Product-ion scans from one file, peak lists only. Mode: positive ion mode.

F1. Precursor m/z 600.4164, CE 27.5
DOMINANT (above 30% of base peak): [89.0603,91.0546,93.0702,105.0700,119.0857,133.0857,147.0804,165.0911,221.1533,600.4083]

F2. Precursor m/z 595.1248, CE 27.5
MINOR (below 10%): [203.0528,313.0166,331.0275,381.0789]
INTERMEDIATE (10-30%): [365.1053]
DOMINANT (above 30% of base peak): [253.0084]

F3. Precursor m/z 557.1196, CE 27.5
DOMINANT (above 30% of base peak): [119.0191,145.0345,169.0344,185.0293,187.0450,245.0505,275.0248,275.0608,377.0555,395.0665]

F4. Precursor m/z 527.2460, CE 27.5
MINOR (below 10%): [395.2000]
DOMINANT (above 30% of base peak): [527.2458]

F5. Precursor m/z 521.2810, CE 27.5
DOMINANT (above 30% of base peak): [70.8882,84.0447,86.0969,91.0580,132.1015,167.0537,198.1134,261.1447,300.0609,301.0582]

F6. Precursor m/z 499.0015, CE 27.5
DOMINANT (above 30% of base peak): [268.9823]

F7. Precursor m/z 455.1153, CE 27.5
MINOR (below 10%): [161.0296,169.0347,187.0449,263.0621,275.0616,291.0584,395.1043]
INTERMEDIATE (10-30%): [112.8960]
DOMINANT (above 30% of base peak): [455.1159]

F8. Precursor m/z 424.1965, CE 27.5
DOMINANT (above 30% of base peak): [70.9693,79.0549,85.0291,93.0702,147.0443,149.0594,161.0594,203.0686,285.1106,327.1227]

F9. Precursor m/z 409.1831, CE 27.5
MINOR (below 10%): [247.1306,366.1524]
DOMINANT (above 30% of base peak): [409.1831]

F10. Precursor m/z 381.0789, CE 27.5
MINOR (below 10%): [87.8612]
INTERMEDIATE (10-30%): [69.8995]
DOMINANT (above 30% of base peak): [69.8954,381.0793]

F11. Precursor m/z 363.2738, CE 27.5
DOMINANT (above 30% of base peak): [55.0550,67.0549,69.0705,79.0550,81.0704,83.0863,91.0546,119.0856,285.1014,363.2710]

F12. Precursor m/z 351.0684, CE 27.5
MINOR (below 10%): [51.0126,51.9449,95.0445,249.0277]
DOMINANT (above 30% of base peak): [351.0685]

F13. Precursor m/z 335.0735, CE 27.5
MINOR (below 10%): [61.7759,64.7392,131.6099,141.2247]
DOMINANT (above 30% of base peak): [70.3613,335.0732]

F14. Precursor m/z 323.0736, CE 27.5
MINOR (below 10%): [55.0695,141.8211,155.0199]
INTERMEDIATE (10-30%): [161.0294]
DOMINANT (above 30% of base peak): [323.0731]

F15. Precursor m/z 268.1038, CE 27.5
DOMINANT (above 30% of base peak): [136.0617]

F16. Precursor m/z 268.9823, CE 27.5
MINOR (below 10%): [136.9399,162.9559,189.0847]
DOMINANT (above 30% of base peak): [268.9824]

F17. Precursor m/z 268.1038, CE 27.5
MINOR (below 10%): [268.1039]
DOMINANT (above 30% of base peak): [136.0617]

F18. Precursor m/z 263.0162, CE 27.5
INTERMEDIATE (10-30%): [74.9467,84.9607]
DOMINANT (above 30% of base peak): [143.0189,161.0292,263.0161]

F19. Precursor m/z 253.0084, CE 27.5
MINOR (below 10%): [58.0583,81.9350,194.9573,229.1562]
DOMINANT (above 30% of base peak): [253.0084]

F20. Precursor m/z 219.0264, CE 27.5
DOMINANT (above 30% of base peak): [84.0813,98.9759,119.0862,130.0869,194.1525,203.1439,219.0272]

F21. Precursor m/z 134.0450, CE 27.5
MINOR (below 10%): [118.0349]
INTERMEDIATE (10-30%): [56.9656,101.0233,116.9867,119.0191,128.9952]
DOMINANT (above 30% of base peak): [89.0173,100.0248,125.9921,126.9908]

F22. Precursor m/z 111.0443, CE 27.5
MINOR (below 10%): [53.0394,65.0394,88.0049,97.0100]
INTERMEDIATE (10-30%): [83.0498]
DOMINANT (above 30% of base peak): [55.0551,111.0444]

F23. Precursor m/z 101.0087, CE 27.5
MINOR (below 10%): [74.0607]
INTERMEDIATE (10-30%): [58.9617,60.0452,83.0152,83.0609]
DOMINANT (above 30% of base peak): [56.0503,56.9656,59.0612,60.9586,101.0088]

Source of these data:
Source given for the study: Morella rubra
Instrument: Q Exactive
Title: Reference metabolome of Morella rubra, several tissues, redundant spectra removed
